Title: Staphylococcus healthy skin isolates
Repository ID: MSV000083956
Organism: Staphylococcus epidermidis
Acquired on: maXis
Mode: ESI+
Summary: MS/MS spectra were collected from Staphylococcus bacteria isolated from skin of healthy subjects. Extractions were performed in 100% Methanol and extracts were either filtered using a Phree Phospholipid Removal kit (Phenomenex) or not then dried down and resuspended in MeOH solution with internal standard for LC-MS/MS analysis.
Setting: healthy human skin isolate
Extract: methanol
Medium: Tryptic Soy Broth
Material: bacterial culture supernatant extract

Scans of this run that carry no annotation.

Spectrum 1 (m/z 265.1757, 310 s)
167.9300 <0.138>, 200.9570 <0.107>, 205.1396 <0.231>, 233.1105 <0.104>, 259.1238 <0.130>, 265.1734 <1.000>

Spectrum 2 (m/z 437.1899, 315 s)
119.0793 <0.084>, 207.1032 <0.049>, 211.1441 <0.147>, 228.9625 <0.096>, 229.1456 <0.153>, 247.1494 <0.039>, 256.0174 <0.045>, 260.0788 <0.084>, 263.0956 <0.068>, 303.1076 <0.098>, 331.0155 <0.035>, 435.3130 <0.100>, 437.1872 <1.000>

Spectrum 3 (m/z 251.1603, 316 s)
193.0767 <0.136>, 195.1036 <0.122>, 232.0370 <0.085>, 245.0455 <0.072>, 249.1075 <0.112>, 251.1605 <1.000>

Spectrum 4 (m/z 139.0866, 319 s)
121.0752 <0.191>, 139.0879 <1.000>

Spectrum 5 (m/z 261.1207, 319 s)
237.1342 <0.162>, 243.1164 <0.135>, 259.1246 <0.124>, 261.1169 <1.000>

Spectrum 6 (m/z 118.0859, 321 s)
99.0356 <0.310>, 118.0881 <1.000>

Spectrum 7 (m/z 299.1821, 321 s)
113.0932 <0.175>, 169.0754 <0.104>, 210.9908 <0.101>, 221.2295 <0.181>, 223.1639 <0.134>, 239.2347 <0.166>, 254.1842 <0.104>, 257.2313 <0.036>, 258.2546 <0.163>, 270.1077 <0.136>, 297.2341 <0.125>, 299.1809 <1.000>

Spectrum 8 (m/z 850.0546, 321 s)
300.9521 <0.159>, 394.1548 <0.163>, 451.9384 <0.170>, 543.8837 <0.178>, 557.1556 <0.178>, 583.9741 <0.141>, 655.1925 <0.141>, 675.9863 <0.300>, 706.4386 <0.137>, 808.0048 <1.000>, 809.0046 <0.163>, 809.3259 <0.189>, 826.3955 <0.156>, 847.4730 <0.185>

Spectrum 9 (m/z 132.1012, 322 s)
86.0961 <0.232>, 132.1007 <1.000>

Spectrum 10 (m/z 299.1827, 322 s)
169.9870 <0.103>, 239.2287 <0.224>, 253.1688 <0.103>, 254.1654 <0.145>, 254.1859 <0.126>, 257.1707 <0.108>, 257.2235 <0.175>, 275.1987 <0.123>, 279.2154 <0.128>, 279.2396 <0.135>, 285.0313 <0.108>, 299.1860 <1.000>

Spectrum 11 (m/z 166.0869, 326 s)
120.0511 <0.234>, 120.0785 <0.361>, 125.0689 <0.278>, 143.9918 <0.239>, 166.0882 <1.000>

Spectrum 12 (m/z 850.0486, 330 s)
193.9458 <0.167>, 219.1048 <0.176>, 233.0069 <0.161>, 315.0071 <0.176>, 414.1074 <0.139>, 483.2438 <0.173>, 543.9541 <0.188>, 637.0334 <0.185>, 651.2404 <0.148>, 683.8030 <0.139>, 807.9441 <0.216>, 808.0077 <1.000>, 809.0109 <0.352>, 850.0421 <0.161>

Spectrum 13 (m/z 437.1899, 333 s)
105.0685 <0.171>, 111.0377 <0.159>, 147.1142 <0.135>, 189.0758 <0.138>, 207.0972 <0.165>, 208.0365 <0.138>, 211.1460 <0.174>, 236.9858 <0.159>, 279.1940 <0.168>, 324.9411 <0.125>, 352.8677 <0.159>, 435.0559 <0.171>, 435.1820 <0.156>, 437.1864 <1.000>

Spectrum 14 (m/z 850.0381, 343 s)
111.0060 <0.254>, 156.9501 <0.249>, 267.0515 <0.400>, 285.1118 <0.283>, 364.7613 <0.288>, 407.2065 <0.244>, 523.9412 <0.239>, 595.1741 <0.356>, 620.7942 <0.234>, 662.0649 <0.259>, 675.9865 <0.473>, 683.0432 <0.249>, 721.1638 <0.288>, 808.0002 <1.000>

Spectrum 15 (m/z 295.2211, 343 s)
116.0723 <0.156>, 165.0948 <0.126>, 173.1503 <0.184>, 179.1037 <0.141>, 179.1431 <0.147>, 193.1318 <0.135>, 197.0116 <0.187>, 220.1750 <0.129>, 221.1155 <1.000>, 240.1550 <0.107>, 252.1455 <0.120>, 254.8903 <0.199>, 280.9644 <0.046>, 291.0884 <0.123>

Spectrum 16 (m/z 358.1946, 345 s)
133.0612 <0.099>, 229.1011 <0.094>, 250.9679 <0.116>, 299.1557 <1.000>, 300.1957 <0.036>, 323.2740 <0.080>, 356.0725 <0.108>

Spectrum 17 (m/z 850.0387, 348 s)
211.0919 <0.134>, 211.1508 <0.144>, 243.9445 <0.160>, 256.9032 <0.160>, 267.0668 <0.167>, 384.7763 <0.193>, 513.2670 <0.141>, 518.6329 <0.154>, 568.1296 <0.157>, 583.9876 <0.177>, 676.0001 <0.225>, 692.1559 <0.147>, 808.0040 <1.000>, 808.9921 <0.225>

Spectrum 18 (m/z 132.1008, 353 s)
86.0977 <0.233>, 132.1013 <1.000>

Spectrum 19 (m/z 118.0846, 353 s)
78.2703 <0.133>, 118.0860 <1.000>

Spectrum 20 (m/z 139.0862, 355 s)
109.0640 <0.268>, 121.0745 <0.296>, 139.0833 <1.000>

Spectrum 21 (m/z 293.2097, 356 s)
159.0216 <0.839>, 233.1493 <0.588>, 291.1836 <1.000>

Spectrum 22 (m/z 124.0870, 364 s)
123.0580 <0.123>, 124.0383 <0.092>, 124.0851 <1.000>, 124.1247 <0.135>

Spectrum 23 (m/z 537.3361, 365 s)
140.9005 <0.160>, 150.9997 <0.167>, 211.1026 <0.255>, 233.1822 <0.138>, 266.0509 <0.142>, 273.0837 <0.128>, 307.0876 <0.142>, 341.8012 <0.167>, 344.0295 <0.223>, 399.0213 <0.128>, 437.2696 <0.128>, 469.1099 <0.245>, 497.1547 <0.131>, 537.3392 <1.000>

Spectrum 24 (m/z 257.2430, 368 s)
197.1340 <0.201>, 201.1576 <0.275>, 214.0026 <0.152>, 257.2438 <1.000>

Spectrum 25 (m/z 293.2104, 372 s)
154.9825 <0.053>, 163.1081 <0.233>, 293.2095 <1.000>

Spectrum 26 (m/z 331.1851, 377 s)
124.0808 <0.053>, 207.1232 <0.080>, 266.1338 <0.055>, 271.1777 <0.037>, 275.0815 <0.056>, 275.1254 <0.252>, 290.0845 <0.066>, 327.1080 <0.046>, 331.1852 <1.000>

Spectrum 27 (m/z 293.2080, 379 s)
101.0207 <0.033>, 177.1257 <0.157>, 233.1232 <0.064>, 253.2079 <0.066>, 258.9865 <0.082>, 291.2252 <0.060>, 293.2069 <1.000>

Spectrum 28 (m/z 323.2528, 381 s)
191.0894 <0.148>, 269.1296 <0.143>, 317.0868 <0.087>, 323.2530 <1.000>

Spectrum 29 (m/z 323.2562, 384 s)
195.1723 <0.617>, 207.0668 <0.650>, 209.1934 <0.784>, 245.1084 <1.000>, 265.0952 <0.817>, 284.2662 <0.717>, 306.1798 <0.784>, 317.0933 <0.833>, 321.1573 <0.617>

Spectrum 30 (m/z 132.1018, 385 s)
86.0944 <0.274>, 90.9059 <0.158>, 132.0979 <1.000>

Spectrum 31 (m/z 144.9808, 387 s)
84.9591 <0.288>, 100.1124 <0.047>, 118.0622 <0.174>, 121.9630 <0.979>, 122.9674 <0.288>, 144.9789 <1.000>

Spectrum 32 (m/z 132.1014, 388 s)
86.0947 <0.705>, 132.1040 <1.000>

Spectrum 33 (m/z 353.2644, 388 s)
155.0938 <0.158>, 181.0820 <0.070>, 195.9557 <0.099>, 213.1061 <0.187>, 266.8461 <0.155>, 293.2221 <0.202>, 313.3036 <0.149>, 315.1806 <0.143>, 331.3064 <0.146>, 332.0558 <0.129>, 337.2539 <0.096>, 345.0343 <0.056>, 351.2292 <0.123>, 353.2685 <1.000>

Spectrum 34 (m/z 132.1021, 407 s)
86.0935 <0.100>, 132.1004 <1.000>

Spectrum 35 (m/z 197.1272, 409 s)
80.9469 <0.071>, 82.9467 <0.083>, 100.0681 <0.055>, 169.1379 <0.164>, 197.1244 <1.000>

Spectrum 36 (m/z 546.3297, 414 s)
263.0439 <0.461>, 264.0399 <0.191>, 319.1120 <0.725>, 321.0674 <0.094>, 329.1368 <0.092>, 349.7511 <0.099>, 375.1679 <0.934>, 376.1653 <0.272>, 431.2374 <0.309>, 432.2204 <0.133>, 487.2273 <0.201>, 487.2932 <1.000>, 488.2985 <0.587>, 489.2798 <0.125>

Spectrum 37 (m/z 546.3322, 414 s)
263.0506 <0.272>, 319.1105 <0.190>, 320.1143 <0.094>, 375.1696 <1.000>, 376.1354 <0.115>, 376.1700 <0.531>, 394.1771 <0.092>, 431.1897 <0.147>, 431.2318 <0.359>, 432.2074 <0.096>, 432.2324 <0.110>, 487.2942 <0.831>, 488.2949 <0.312>, 544.1691 <0.092>

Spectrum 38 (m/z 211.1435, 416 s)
153.8463 <0.045>, 166.1176 <0.166>, 183.1120 <0.084>, 211.1409 <1.000>

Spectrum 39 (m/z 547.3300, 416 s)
263.0434 <0.489>, 264.0547 <0.104>, 288.8664 <0.140>, 307.8731 <0.132>, 319.1053 <0.464>, 375.1105 <0.104>, 375.1726 <0.731>, 376.1804 <0.195>, 431.2272 <0.459>, 487.2345 <0.137>, 487.2972 <1.000>, 488.2942 <0.398>, 505.2771 <0.137>, 509.2903 <0.203>

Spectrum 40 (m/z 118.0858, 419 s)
117.9587 <0.113>, 118.0597 <0.119>, 118.0863 <1.000>

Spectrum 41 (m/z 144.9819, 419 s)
100.0691 <0.240>, 103.9531 <0.368>, 121.9441 <0.217>, 121.9649 <1.000>, 144.9796 <0.938>

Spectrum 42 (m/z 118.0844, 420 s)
118.0863 <1.000>

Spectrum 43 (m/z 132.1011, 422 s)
86.0915 <0.140>, 87.1006 <0.175>, 90.9028 <0.159>, 132.0999 <1.000>

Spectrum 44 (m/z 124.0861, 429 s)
116.9766 <0.130>, 124.0848 <1.000>

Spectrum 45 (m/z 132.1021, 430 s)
86.0935 <0.585>, 114.2934 <0.059>, 132.0999 <1.000>

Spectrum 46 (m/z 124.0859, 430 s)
123.0762 <0.154>, 123.9618 <0.136>, 124.0173 <0.094>, 124.0863 <1.000>

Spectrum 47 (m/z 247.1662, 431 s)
124.0863 <1.000>, 206.1461 <0.083>, 247.1659 <0.295>

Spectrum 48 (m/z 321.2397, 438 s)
87.0423 <0.021>, 194.1589 <0.032>, 279.0423 <0.080>, 321.2349 <1.000>

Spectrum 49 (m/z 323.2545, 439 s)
209.1008 <0.106>, 262.1211 <0.087>, 317.1905 <0.120>, 321.2565 <0.145>, 323.2532 <1.000>

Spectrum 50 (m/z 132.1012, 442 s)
86.0951 <0.329>, 86.2462 <0.025>, 121.9667 <0.102>, 132.1043 <1.000>

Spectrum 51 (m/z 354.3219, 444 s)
79.0186 <0.217>, 97.1033 <0.214>, 149.1287 <0.186>, 173.1310 <0.221>, 212.1955 <0.197>, 230.1400 <0.190>, 269.0334 <0.172>, 295.2089 <0.186>, 301.2677 <0.172>, 313.2925 <0.307>, 331.3039 <1.000>, 332.2986 <0.279>, 349.3177 <0.183>, 354.3188 <0.462>

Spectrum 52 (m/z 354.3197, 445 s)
107.9693 <0.123>, 139.1427 <0.173>, 212.0197 <0.123>, 230.1502 <0.188>, 231.1368 <0.135>, 292.9495 <0.114>, 299.1317 <0.123>, 313.2878 <0.191>, 315.0109 <0.120>, 331.2974 <1.000>, 336.2772 <0.135>, 336.3096 <0.129>, 351.2991 <0.152>, 354.3232 <0.789>

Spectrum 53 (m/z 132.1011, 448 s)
131.9639 <0.099>, 132.1032 <1.000>, 132.1467 <0.028>

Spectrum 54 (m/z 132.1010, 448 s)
82.8794 <0.344>, 86.0962 <1.000>, 87.0954 <0.167>, 121.9639 <0.637>

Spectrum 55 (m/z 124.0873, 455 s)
123.0440 <0.085>, 123.0848 <0.076>, 124.0631 <0.107>, 124.0875 <1.000>

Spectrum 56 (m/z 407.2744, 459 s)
117.0878 <0.078>, 211.1464 <0.110>, 221.0484 <0.088>, 236.1232 <0.134>, 247.1169 <0.160>, 251.1230 <0.115>, 254.7415 <0.120>, 321.1584 <0.115>, 322.1484 <0.094>, 322.8095 <0.112>, 361.2139 <0.150>, 405.2383 <0.166>, 405.3381 <0.078>, 407.2726 <1.000>

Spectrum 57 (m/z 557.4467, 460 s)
223.1505 <0.130>, 232.8854 <0.087>, 239.2452 <0.119>, 277.0262 <0.087>, 285.1376 <0.087>, 301.1209 <0.113>, 301.2076 <1.000>, 302.1517 <0.111>, 302.2142 <0.272>, 355.0342 <0.081>, 356.0746 <0.109>, 367.0636 <0.078>, 433.7065 <0.081>, 473.3095 <0.089>

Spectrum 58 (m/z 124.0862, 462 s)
120.6743 <0.046>, 124.0845 <1.000>

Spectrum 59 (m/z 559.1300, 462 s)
225.0361 <0.098>, 225.0725 <0.098>, 233.0358 <0.078>, 299.0780 <0.080>, 302.2159 <0.084>, 305.0151 <0.078>, 355.0753 <0.072>, 358.0699 <0.115>, 371.1005 <0.109>, 443.2505 <0.074>, 495.3109 <0.096>, 508.0982 <0.109>, 541.0820 <0.109>, 559.1307 <1.000>

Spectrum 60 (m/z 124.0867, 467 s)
96.9140 <0.166>, 124.0869 <1.000>

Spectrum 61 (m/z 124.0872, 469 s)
105.9472 <0.101>, 124.0869 <1.000>

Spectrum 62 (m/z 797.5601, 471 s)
80.9369 <0.113>, 80.9477 <0.205>, 253.0009 <0.094>, 286.2863 <0.097>, 381.2800 <0.103>, 381.3078 <0.225>, 437.2042 <0.177>, 437.3315 <0.129>, 438.2016 <0.097>, 439.2565 <1.000>, 440.2671 <0.375>, 441.2570 <0.202>, 442.2384 <0.152>, 795.4940 <0.097>

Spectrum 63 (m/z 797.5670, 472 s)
80.9468 <0.092>, 318.9981 <0.101>, 437.1878 <0.215>, 438.2114 <0.110>, 438.9414 <0.090>, 439.1848 <0.105>, 439.2564 <1.000>, 440.1464 <0.081>, 440.2647 <0.116>, 441.2368 <0.156>, 441.2645 <0.206>, 759.5057 <0.107>, 794.3334 <0.092>, 794.4973 <0.145>

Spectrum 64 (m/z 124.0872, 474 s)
115.9610 <0.082>, 124.0843 <1.000>

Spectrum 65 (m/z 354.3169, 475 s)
117.0675 <0.117>, 131.0959 <0.152>, 159.1196 <0.221>, 197.1268 <0.259>, 252.9891 <0.072>, 258.8257 <0.065>, 258.9590 <0.166>, 295.2017 <0.172>, 313.2898 <0.100>, 331.3029 <1.000>, 332.3132 <0.155>, 333.2406 <0.103>, 333.3089 <0.228>, 354.3184 <0.762>

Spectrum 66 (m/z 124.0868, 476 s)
83.0600 <0.061>, 116.9803 <0.059>, 124.0849 <1.000>

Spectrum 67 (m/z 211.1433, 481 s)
96.9158 <0.100>, 100.1166 <0.121>, 133.1005 <0.098>, 211.1399 <1.000>

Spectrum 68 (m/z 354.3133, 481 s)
95.0089 <0.132>, 128.0804 <0.215>, 147.0873 <0.126>, 163.0420 <0.114>, 173.1173 <0.120>, 313.2571 <0.114>, 313.3172 <0.132>, 315.2592 <0.175>, 327.2160 <0.098>, 331.3003 <1.000>, 332.3010 <0.190>, 333.3160 <0.117>, 349.3159 <0.126>, 352.3436 <0.117>

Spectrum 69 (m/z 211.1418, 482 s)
82.9407 <0.081>, 86.0904 <0.137>, 141.0625 <0.140>, 150.1290 <0.132>, 195.0715 <0.151>, 211.1405 <1.000>

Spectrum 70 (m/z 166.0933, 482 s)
120.0821 <0.401>, 124.1544 <0.042>, 125.0636 <0.050>, 166.0961 <1.000>

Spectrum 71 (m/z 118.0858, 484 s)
117.9498 <0.142>, 118.0852 <1.000>

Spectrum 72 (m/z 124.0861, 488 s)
116.9593 <0.044>, 124.0862 <1.000>

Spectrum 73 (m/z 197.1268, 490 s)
196.1297 <0.087>, 197.1293 <1.000>, 197.5429 <0.020>

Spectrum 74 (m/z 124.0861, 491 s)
123.9637 <0.158>, 124.0381 <0.055>, 124.0640 <0.108>, 124.0843 <1.000>

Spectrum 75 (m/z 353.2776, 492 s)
226.2642 <0.323>, 279.1146 <0.236>, 311.1954 <0.456>, 312.1335 <0.464>, 332.2746 <0.299>, 336.2964 <0.291>, 337.1985 <0.409>, 351.1793 <0.362>, 351.2581 <1.000>

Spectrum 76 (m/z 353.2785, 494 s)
164.9302 <0.523>, 181.0488 <0.296>, 331.3060 <1.000>, 332.3030 <0.568>, 351.2235 <0.478>

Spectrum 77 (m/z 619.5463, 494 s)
228.9821 <0.576>, 237.1348 <0.596>, 287.9342 <0.525>, 287.9607 <1.000>, 292.2509 <0.626>, 345.2754 <0.505>, 371.9873 <0.939>, 372.1672 <0.515>, 391.9617 <0.768>, 393.9644 <0.596>, 457.9692 <0.606>, 478.0114 <0.717>, 499.3635 <0.606>, 617.4699 <0.717>

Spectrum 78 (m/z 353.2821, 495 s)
147.0799 <0.631>, 182.9517 <0.284>, 200.8620 <0.526>, 223.0757 <0.116>, 255.0588 <0.263>, 285.8115 <0.284>, 314.2908 <0.421>, 324.3189 <0.516>, 331.2381 <0.389>, 331.3022 <1.000>, 332.2982 <0.421>, 351.2386 <0.358>

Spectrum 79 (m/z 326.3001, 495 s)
95.0879 <0.053>, 123.1125 <0.076>, 135.0403 <0.092>, 153.1649 <0.069>, 167.0377 <0.093>, 249.2460 <0.063>, 267.2553 <0.231>, 269.2398 <0.092>, 281.2881 <0.072>, 285.2729 <1.000>, 286.2656 <0.190>, 303.2912 <0.129>, 324.1849 <0.056>, 324.2168 <0.055>

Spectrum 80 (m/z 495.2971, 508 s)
111.0450 <0.074>, 152.9624 <0.077>, 180.0703 <0.095>, 229.1526 <0.062>, 233.8319 <0.074>, 282.8149 <0.062>, 284.8107 <0.050>, 325.1320 <0.055>, 337.2538 <0.106>, 382.3199 <0.069>, 443.3613 <0.068>, 483.9373 <0.095>, 493.2347 <0.050>, 495.3025 <1.000>

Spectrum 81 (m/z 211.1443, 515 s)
183.1457 <0.097>, 211.1433 <1.000>

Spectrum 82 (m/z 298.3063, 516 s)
137.1300 <0.075>, 140.9465 <0.038>, 257.2392 <0.220>, 298.3044 <1.000>

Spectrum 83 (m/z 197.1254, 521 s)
111.0737 <0.064>, 141.1359 <0.125>, 169.1323 <0.192>, 197.1239 <1.000>

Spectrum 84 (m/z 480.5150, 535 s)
139.1061 <0.781>, 156.0647 <1.000>, 209.9686 <0.563>, 228.2306 <0.574>, 243.8463 <0.701>, 253.0317 <0.574>, 264.0221 <0.689>, 284.3016 <0.437>, 284.8219 <0.494>, 384.6647 <0.391>, 386.7551 <0.402>, 445.1231 <0.448>, 477.3797 <0.425>, 478.3101 <0.494>

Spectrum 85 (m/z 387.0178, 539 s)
190.8999 <1.000>, 208.9225 <0.214>, 219.0779 <0.134>, 219.1006 <0.244>, 270.9834 <0.185>, 317.2041 <0.147>, 322.3203 <0.177>, 326.0172 <0.181>, 338.3566 <0.109>, 342.7647 <0.130>, 344.2165 <0.143>, 385.1941 <0.177>, 385.2444 <0.542>, 385.2829 <0.092>

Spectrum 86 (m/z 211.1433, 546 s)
138.1237 <0.106>, 183.1500 <0.128>, 211.1466 <1.000>

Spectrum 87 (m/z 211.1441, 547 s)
127.9085 <0.041>, 211.1434 <1.000>

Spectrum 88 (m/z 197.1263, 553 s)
196.1133 <0.097>, 197.0799 <0.132>, 197.1274 <1.000>, 197.1607 <0.110>

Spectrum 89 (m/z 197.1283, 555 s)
154.0674 <0.113>, 169.1195 <0.080>, 180.0993 <0.094>, 197.1246 <1.000>

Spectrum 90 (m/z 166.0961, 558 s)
120.0807 <0.157>, 166.0984 <1.000>

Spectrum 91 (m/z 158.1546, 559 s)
117.9621 <0.132>, 158.1556 <1.000>
